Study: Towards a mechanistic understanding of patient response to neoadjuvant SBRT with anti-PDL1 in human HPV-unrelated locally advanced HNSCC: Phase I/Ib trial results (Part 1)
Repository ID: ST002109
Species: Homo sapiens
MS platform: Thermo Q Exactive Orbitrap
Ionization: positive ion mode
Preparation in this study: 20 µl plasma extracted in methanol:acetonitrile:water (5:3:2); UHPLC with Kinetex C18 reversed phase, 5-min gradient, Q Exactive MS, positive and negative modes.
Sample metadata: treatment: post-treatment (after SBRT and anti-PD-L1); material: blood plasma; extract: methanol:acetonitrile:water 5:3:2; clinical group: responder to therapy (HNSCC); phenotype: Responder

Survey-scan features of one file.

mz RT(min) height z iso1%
95.543 0.55 1.5e5 - -
91.528 0.55 1.5e5 - -
99.045 0.55 1.4e5 - -
65.012 0.55 1.4e5 - -
98.995 0.55 1.4e5 - -
138.511 0.55 1.3e5 - -
106.964 0.55 1.3e5 - -
158.981 0.55 1.3e5 - -
242.966 0.55 1.3e5 - -
93.025 0.55 1.2e5 - -
66.020 0.55 1.2e5 - -
413.950 0.55 1.2e5 - -
75.033 0.55 1.1e5 - -
263.926 0.55 1.1e5 - -
229.938 0.55 1.1e5 - -
92.025 0.55 1.1e5 - -
201.018 0.55 1.0e5 - -
181.028 0.55 9.9e4 - -
74.976 0.55 9.9e4 - -
140.002 0.55 9.8e4 - -
158.012 0.55 9.4e4 - -
104.049 0.55 9.4e4 - -
184.003 0.55 8.8e4 - -
174.995 0.55 8.7e4 - -
442.877 0.55 8.6e4 - -
135.965 0.55 8.6e4 - -
538.145 0.55 5.6e4 - -
68.983 0.56 2.8e5 - -
286.025 0.56 2.3e5 - -
177.051 0.56 2.3e5 - -
140.010 0.56 2.2e5 - -
247.948 0.56 2.2e5 - -
184.030 0.56 2.1e5 - -
161.014 0.56 2.0e5 - -
353.946 0.56 2.0e5 - -
268.015 0.56 1.9e5 - -
197.041 0.56 1.7e5 - -
165.051 0.56 1.5e5 - -
325.019 0.56 1.4e5 - -
157.028 0.56 1.3e5 - -
